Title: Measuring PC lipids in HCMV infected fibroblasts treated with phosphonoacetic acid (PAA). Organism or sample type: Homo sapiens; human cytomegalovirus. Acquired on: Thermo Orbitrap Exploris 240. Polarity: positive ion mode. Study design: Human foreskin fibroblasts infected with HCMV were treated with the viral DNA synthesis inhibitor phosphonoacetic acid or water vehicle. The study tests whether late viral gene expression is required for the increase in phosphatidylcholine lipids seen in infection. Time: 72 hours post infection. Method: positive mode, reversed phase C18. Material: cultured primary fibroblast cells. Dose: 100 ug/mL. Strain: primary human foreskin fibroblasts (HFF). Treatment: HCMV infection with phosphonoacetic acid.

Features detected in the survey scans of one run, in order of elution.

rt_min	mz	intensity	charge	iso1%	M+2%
26.91	850.5106	1.3e5	-	-	-
26.91	628.8588	7.1e4	-	-	-
26.92	317.2410	2.6e5	-	-	-
26.92	584.4728	2.0e5	-	-	-
26.92	610.1839	1.8e5	-	-	-
26.92	751.5616	1.0e5	-	-	-
26.92	835.2389	8.7e4	-	-	-
26.94	420.3320	1.4e5	-	-	-
26.94	464.2925	1.0e5	-	-	-
26.94	791.5619	7.5e4	-	-	-
26.96	219.1743	3.9e5	-	-	-
26.96	492.1659	1.4e5	-	-	-
26.96	352.8974	7.1e4	-	-	-
26.97	496.4204	3.0e5	-	-	-
26.97	240.2323	8.7e4	-	-	-
26.97	554.4623	7.8e4	-	-	-
26.99	226.1995	9.3e4	-	-	-
26.99	788.6125	7.2e4	-	-	-
27.00	278.2453	7.8e5	1	16	-
27.00	452.3943	1.8e5	-	-	-
27.02	511.5195	2.0e5	-	-	-
27.02	628.1947	1.9e5	-	-	-
27.02	303.2253	1.9e5	-	-	-
27.02	313.2736	1.3e5	-	-	-
27.02	668.5224	9.9e4	-	-	-
27.02	201.2042	9.2e4	-	-	-
27.04	353.2661	3.0e5	1	27	-
27.04	443.4207	2.8e5	-	-	-
27.04	598.4885	1.0e5	-	-	-
27.04	476.9065	7.1e4	-	-	-
27.05	257.1876	2.3e5	-	-	-
27.05	492.8838	1.8e5	-	-	-
27.05	335.2215	1.6e5	-	-	-
27.05	539.5508	1.1e5	-	-	-
27.05	482.8549	8.5e4	-	-	-
27.07	212.2009	3.3e5	-	-	-
27.07	256.0461	2.1e5	-	-	-
27.07	249.1851	7.1e4	-	-	-
27.08	430.9136	2.8e5	-	-	-
27.08	532.3993	1.4e5	-	-	-
27.08	444.4243	1.2e5	-	-	-
27.08	906.2595	8.8e4	-	-	-
27.10	457.4361	2.0e5	-	-	-
27.10	321.3152	1.0e5	-	-	-
27.10	428.3842	9.4e4	-	-	-
27.12	485.4675	7.5e5	1	27	-
27.12	384.3472	5.7e5	1	26	-
27.12	471.4519	4.7e5	1	30	-
27.12	406.3291	4.5e5	1	19	-
27.12	878.5772	2.2e5	-	-	-
27.12	367.2820	1.2e5	-	-	-
27.13	345.2999	1.3e5	-	-	-
27.13	446.8873	9.5e4	-	-	-
27.15	423.3263	1.2e5	-	-	-
27.15	762.2178	1.1e5	-	-	-
27.15	270.2792	1.1e5	-	-	-
27.16	283.2630	3.8e5	-	-	-
27.16	226.2166	1.8e5	-	-	-
27.16	702.2130	1.8e5	-	-	-
27.16	251.1641	9.5e4	-	-	-
27.18	835.2405	9.6e4	-	-	-
27.20	567.5818	1.8e5	-	-	-
27.20	230.2114	1.1e5	-	-	-
27.20	312.3258	9.9e4	-	-	-
27.20	520.3995	9.8e4	-	-	-
27.20	447.3461	8.1e4	-	-	-
27.21	764.5741	2.5e5	-	-	-
27.21	363.2528	1.3e5	-	-	-
27.21	628.8585	1.1e5	-	-	-
27.21	758.5679	9.7e4	-	-	-
27.23	296.2154	5.6e5	-	-	-
27.23	483.3467	2.7e5	-	-	-
27.23	696.5536	2.3e5	-	-	-
27.23	341.3050	1.9e5	-	-	-
27.24	906.5718	4.3e5	-	-	-
27.24	210.2046	1.6e5	-	-	-
27.26	306.2767	6.4e5	1	27	-
27.26	282.2216	3.8e5	-	-	-
27.26	833.2412	2.4e5	-	-	-
27.28	381.2976	3.9e5	-	-	-
27.29	832.2405	2.8e5	-	-	-
27.29	356.9092	1.8e5	-	-	-
27.32	310.2311	3.0e5	-	-	-
27.32	424.8966	2.2e5	-	-	-
27.36	425.4464	3.6e5	-	-	-
27.36	458.4202	2.8e5	-	-	-
27.37	209.2012	8.1e5	-	-	-
27.37	439.4621	2.8e5	-	-	-
27.37	544.4355	2.6e5	-	-	-
27.39	202.1801	3.1e5	-	-	-
27.40	549.2407	4.3e5	-	-	-
27.45	560.4300	3.2e5	-	-	-
27.47	495.4137	5.7e5	-	-	-
27.47	372.3189	5.6e5	-	-	-
27.47	431.2379	5.5e5	-	-	-
27.47	444.4045	3.0e5	-	-	-
27.48	458.4203	3.8e5	-	-	-
27.48	564.4255	3.5e5	-	-	-
27.48	520.3994	3.2e5	-	-	-
27.48	518.3832	3.1e5	-	-	-
